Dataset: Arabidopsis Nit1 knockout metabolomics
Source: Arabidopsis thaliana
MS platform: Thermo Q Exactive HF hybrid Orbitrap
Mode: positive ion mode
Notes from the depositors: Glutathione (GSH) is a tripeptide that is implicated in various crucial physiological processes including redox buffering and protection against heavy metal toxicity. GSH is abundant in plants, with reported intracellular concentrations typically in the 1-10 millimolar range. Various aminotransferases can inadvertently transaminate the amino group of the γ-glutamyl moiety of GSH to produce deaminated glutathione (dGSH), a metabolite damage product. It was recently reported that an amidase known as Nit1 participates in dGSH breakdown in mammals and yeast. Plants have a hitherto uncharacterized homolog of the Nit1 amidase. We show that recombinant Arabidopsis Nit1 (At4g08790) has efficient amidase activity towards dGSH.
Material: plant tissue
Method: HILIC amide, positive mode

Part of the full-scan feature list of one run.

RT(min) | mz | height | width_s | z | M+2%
4.52 | 118.0653 | 1.9e6 | 6 | - | -
4.53 | 144.0658 | 3.5e6 | 5 | 1 | -
4.53 | 126.0552 | 1.5e6 | 5 | 1 | -
4.55 | 74.0966 | 2.5e6 | 8 | - | -
4.55 | 538.2292 | 1.9e6 | 5 | 1 | -
4.59 | 166.0726 | 2.3e6 | 7 | 1 | -
4.59 | 130.1592 | 3.6e6 | 33 | - | -
4.59 | 84.0446 | 1.7e6 | 6 | - | -
4.59 | 61.0400 | 1.5e6 | 76 | - | -
4.59 | 87.0806 | 1.2e6 | 7 | - | -
4.59 | 106.0501 | 9.2e5 | 17 | - | -
4.59 | 279.1079 | 8.9e5 | 7 | 1 | -
4.59 | 96.0445 | 8.5e5 | 5 | - | -
4.62 | 296.1345 | 4.0e6 | 7 | 1 | 2
4.62 | 150.0776 | 1.1e6 | 7 | - | -
4.62 | 221.1210 | 8.4e5 | 4 | - | -
4.63 | 317.0638 | 4.7e6 | 7 | 1 | -
4.63 | 386.1582 | 4.3e6 | 8 | - | -
4.63 | 267.1443 | 3.5e6 | 8 | 1 | -
4.63 | 199.1444 | 2.4e6 | 5 | 1 | -
4.63 | 371.3275 | 1.1e6 | 4 | 1 | -
4.63 | 181.0531 | 8.4e5 | 4 | - | -
4.63 | 162.0552 | 8.4e5 | 11 | - | -
4.65 | 284.1708 | 3.3e6 | 8 | - | -
4.66 | 561.1743 | 1.3e6 | 5 | 1 | 11
4.66 | 301.0898 | 8.8e5 | 7 | - | -
4.67 | 319.0794 | 6.5e6 | 3 | 1 | 7
4.67 | 144.9824 | 5.7e6 | 19 | 1 | 46
4.67 | 383.1795 | 5.5e6 | 4 | 1 | 4
4.67 | 540.2448 | 3.1e6 | 7 | 1 | 4
4.67 | 370.1842 | 2.8e6 | 6 | 1 | -
4.67 | 303.1055 | 2.6e6 | 3 | 1 | -
4.67 | 559.2888 | 2.2e6 | 3 | 1 | -
4.67 | 156.1134 | 2.1e6 | 53 | - | -
4.67 | 148.0606 | 1.9e6 | 4 | 1 | -
4.67 | 389.1579 | 1.3e6 | 4 | 1 | -
4.67 | 233.0594 | 1.3e6 | 4 | - | -
4.67 | 147.0766 | 1.3e6 | 5 | - | -
4.67 | 217.0685 | 1.2e6 | 3 | - | -
4.67 | 341.0639 | 1.2e6 | 3 | 1 | -
4.67 | 268.0950 | 1.0e6 | 4 | 1 | -
4.67 | 111.0918 | 1.0e6 | 19 | - | -
4.67 | 92.0370 | 9.9e5 | 5 | - | -
4.67 | 373.1838 | 9.6e5 | 3 | - | -
4.68 | 275.0532 | 7.5e6 | 3 | 1 | 6
4.68 | 298.1501 | 4.7e6 | 7 | 1 | 1
4.68 | 425.1215 | 4.3e6 | 4 | 1 | 7
4.68 | 230.9906 | 4.2e6 | 3 | 1 | 6
4.68 | 259.0793 | 4.0e6 | 3 | 1 | -
4.68 | 167.0930 | 2.5e6 | 10 | - | -
4.68 | 404.1920 | 2.3e6 | 4 | 1 | -
4.68 | 409.1476 | 1.9e6 | 3 | 1 | -
4.68 | 543.3148 | 1.7e6 | 3 | 1 | -
4.68 | 318.3007 | 1.6e6 | 3 | 1 | -
4.68 | 219.1018 | 1.1e6 | 8 | 1 | -
4.68 | 118.1227 | 6.8e6 | 2 | 1 | -
4.68 | 254.1238 | 4.4e6 | 9 | 1 | -
4.68 | 88.0758 | 3.7e6 | 11 | - | -
4.68 | 210.0613 | 1.5e6 | 5 | - | -
4.70 | 299.0532 | 1.3e6 | 4 | - | -
4.71 | 114.0664 | 1.5e6 | 5 | - | -
4.71 | 99.0442 | 1.1e6 | 3 | - | -
4.71 | 295.0850 | 1.2e6 | 3 | - | -
4.72 | 102.1279 | 6.8e6 | 62 | - | -
4.72 | 116.0792 | 1.5e6 | 4 | - | -
4.72 | 234.1602 | 1.1e6 | 2 | - | -
4.72 | 346.2170 | 9.1e5 | 5 | - | -
4.72 | 304.2065 | 8.9e5 | 5 | - | -
4.72 | 278.1239 | 8.3e5 | 8 | - | -
4.73 | 464.2801 | 7.5e6 | 4 | 1 | 4
4.73 | 118.0821 | 5.3e6 | 5 | 1 | -
4.75 | 186.1491 | 4.2e6 | 12 | 1 | -
4.75 | 477.2754 | 3.1e6 | 5 | 1 | -
4.75 | 349.2057 | 1.7e6 | 12 | 1 | -
4.77 | 117.0887 | 3.9e6 | 5 | - | -
4.77 | 60.0811 | 3.2e6 | 5 | - | -
4.77 | 99.0442 | 1.2e6 | 5 | - | -
4.77 | 286.1289 | 9.4e5 | 7 | - | -
4.77 | 294.1026 | 9.1e5 | 4 | - | -
4.78 | 199.1443 | 3.5e6 | 3 | 1 | -
4.78 | 142.0864 | 3.0e6 | 7 | 1 | -
4.78 | 137.0460 | 1.2e6 | 5 | - | -
4.78 | 104.4007 | 8.8e5 | 2 | - | -
4.80 | 343.2960 | 6.4e6 | 3 | 1 | -
4.80 | 136.0619 | 4.4e6 | 5 | - | -
4.80 | 138.1279 | 3.9e6 | 3 | 1 | -
4.80 | 103.0579 | 3.8e6 | 2 | - | -
4.80 | 366.2127 | 3.8e6 | 4 | 1 | -
4.80 | 218.1035 | 3.3e6 | 3 | - | -
4.80 | 267.0979 | 2.9e6 | 4 | - | -
4.80 | 538.2289 | 2.8e6 | 3 | 1 | -
4.80 | 478.1241 | 2.6e6 | 3 | 1 | 7
4.80 | 436.1229 | 2.4e6 | 3 | 1 | -
4.80 | 224.0920 | 2.4e6 | 4 | - | -
4.80 | 300.1658 | 2.0e6 | 6 | - | -
4.80 | 503.1915 | 2.0e6 | 3 | - | -
4.80 | 341.1391 | 1.5e6 | 3 | - | -
4.80 | 418.1350 | 1.3e6 | 3 | - | -
4.80 | 452.1710 | 1.1e6 | 2 | - | -
4.80 | 371.3271 | 1.1e6 | 2 | - | -
4.80 | 67.0246 | 9.6e5 | 4 | - | -
4.80 | 420.1489 | 8.7e5 | 3 | - | -
4.80 | 200.0921 | 1.4e6 | 4 | - | -
4.80 | 105.1131 | 1.2e6 | 4 | - | -
4.83 | 352.1606 | 2.7e6 | 7 | - | -
4.83 | 105.4166 | 1.9e6 | 8 | - | -
4.83 | 373.0899 | 9.5e5 | 5 | - | -
4.83 | 387.1420 | 8.8e5 | 2 | - | -
4.84 | 102.8208 | 1.9e6 | 4 | - | -
4.84 | 350.1450 | 9.8e5 | 6 | - | -
4.86 | 416.4426 | 1.3e6 | 3 | - | -
4.86 | 105.1041 | 5.8e6 | 8 | - | -
4.86 | 102.8220 | 1.9e6 | 6 | - | -
4.87 | 105.4178 | 1.9e6 | 4 | - | -
4.88 | 103.8156 | 2.1e6 | 3 | - | -
4.88 | 104.3995 | 2.1e6 | 3 | - | -
4.88 | 104.1124 | 5.7e6 | 3 | - | -
4.88 | 409.1474 | 3.8e6 | 4 | 1 | -
4.88 | 108.1321 | 3.0e6 | 9 | - | -
4.88 | 405.1954 | 2.2e6 | 4 | - | -
4.88 | 267.1442 | 2.0e6 | 7 | 1 | -
4.88 | 416.4233 | 1.2e6 | 3 | - | -
4.88 | 354.1761 | 1.2e6 | 4 | - | -
4.88 | 571.2219 | 9.4e5 | 7 | - | -
4.89 | 104.1146 | 2.0e6 | 4 | - | -
4.89 | 343.1178 | 9.0e5 | 4 | - | -
4.90 | 104.1136 | 4.2e6 | 5 | - | -
4.91 | 570.2187 | 3.6e6 | 5 | - | -
4.91 | 284.1708 | 2.8e6 | 7 | 1 | -
4.91 | 373.1286 | 6.4e6 | 4 | 1 | -
4.91 | 305.1001 | 5.8e6 | 4 | 1 | -
4.91 | 289.1261 | 3.6e6 | 5 | - | -
4.91 | 591.1479 | 3.1e6 | 4 | 1 | -
4.91 | 114.0663 | 1.6e6 | 4 | - | -
4.91 | 575.1738 | 1.1e6 | 4 | 1 | -
4.91 | 375.1058 | 1.1e6 | 4 | - | -
4.92 | 86.0966 | 3.6e6 | 5 | - | -
4.92 | 343.2961 | 3.3e6 | 2 | 1 | -
4.92 | 720.5545 | 2.5e6 | 4 | 1 | -
4.92 | 376.1005 | 2.2e6 | 4 | 1 | -
4.92 | 355.1180 | 1.8e6 | 4 | 1 | -
4.92 | 92.0370 | 1.3e6 | 3 | - | -
4.92 | 105.1136 | 9.9e5 | 6 | - | -
4.92 | 495.1630 | 8.9e5 | 2 | - | -
4.92 | 219.0654 | 8.3e5 | 4 | - | -
4.93 | 392.0747 | 7.0e6 | 3 | 1 | 8
4.93 | 371.1454 | 3.8e6 | 5 | 1 | -
4.93 | 207.1053 | 1.6e6 | 4 | - | -
4.93 | 326.1240 | 1.5e6 | 5 | 1 | -
4.93 | 269.0901 | 1.2e6 | 4 | - | -
4.93 | 147.0766 | 1.2e6 | 9 | - | -
4.93 | 189.0947 | 1.1e6 | 4 | - | -
4.93 | 389.1576 | 1.0e6 | 5 | - | -
4.93 | 287.0556 | 9.6e5 | 5 | - | -
4.93 | 364.0797 | 9.4e5 | 3 | - | -
4.93 | 373.1840 | 9.1e5 | 2 | - | -
4.93 | 434.1170 | 8.5e5 | 5 | - | -
4.94 | 102.1280 | 7.4e6 | 10 | - | -
4.94 | 146.0603 | 8.2e5 | 6 | - | -
4.94 | 277.0113 | 8.8e5 | 2 | - | -
4.95 | 88.0758 | 3.8e6 | 22 | - | -
4.95 | 192.0658 | 2.0e6 | 5 | 1 | -
4.96 | 433.1135 | 3.0e6 | 6 | - | -
4.96 | 308.1101 | 2.3e6 | 5 | 1 | -
4.96 | 103.8162 | 1.0e6 | 7 | - | -
4.96 | 581.1775 | 9.5e5 | 5 | - | -
4.96 | 342.1763 | 9.3e5 | 5 | - | -
4.97 | 176.1106 | 1.5e6 | 4 | - | -
4.97 | 231.1343 | 1.2e6 | 5 | - | -
4.97 | 156.1021 | 8.6e5 | 6 | - | -
4.98 | 163.1331 | 2.5e6 | 270 | - | -
4.98 | 322.1289 | 8.7e5 | 5 | - | -
5.00 | 177.0661 | 2.7e6 | 8 | 1 | -
5.00 | 153.1275 | 2.6e6 | 4 | - | -
5.00 | 102.8210 | 2.0e6 | 6 | - | -
5.00 | 124.1121 | 1.4e6 | 4 | - | -
5.00 | 228.1234 | 9.6e5 | 11 | - | -
5.00 | 464.1081 | 8.8e5 | 4 | - | -
5.01 | 416.4330 | 2.7e6 | 6 | - | -
5.01 | 105.4161 | 1.8e6 | 4 | - | -
5.01 | 102.8221 | 1.8e6 | 4 | - | -
5.02 | 302.1239 | 5.1e6 | 5 | 1 | -
5.02 | 478.1240 | 3.6e6 | 3 | 1 | -
5.02 | 218.1035 | 2.7e6 | 3 | - | -
5.02 | 481.1348 | 1.4e6 | 4 | - | -
5.02 | 416.4233 | 1.2e6 | 5 | - | -
5.02 | 416.4428 | 1.2e6 | 5 | - | -
5.02 | 103.8146 | 1.1e6 | 6 | - | -
5.02 | 104.1269 | 4.7e6 | 3 | - | -
5.02 | 138.1279 | 3.2e6 | 3 | - | -
5.02 | 105.4173 | 1.9e6 | 6 | - | -
5.02 | 282.1552 | 1.0e6 | 6 | - | -
5.02 | 314.1814 | 8.9e5 | 5 | - | -
5.03 | 570.2189 | 4.1e6 | 6 | 1 | 5
5.03 | 436.1228 | 1.2e6 | 3 | - | -
5.04 | 373.1287 | 5.9e6 | 4 | 1 | -
5.04 | 104.1131 | 5.0e6 | 4 | - | -
5.04 | 355.1181 | 1.8e6 | 5 | - | -
5.04 | 600.2293 | 1.4e6 | 6 | - | -
5.05 | 104.1144 | 3.1e6 | 4 | - | -
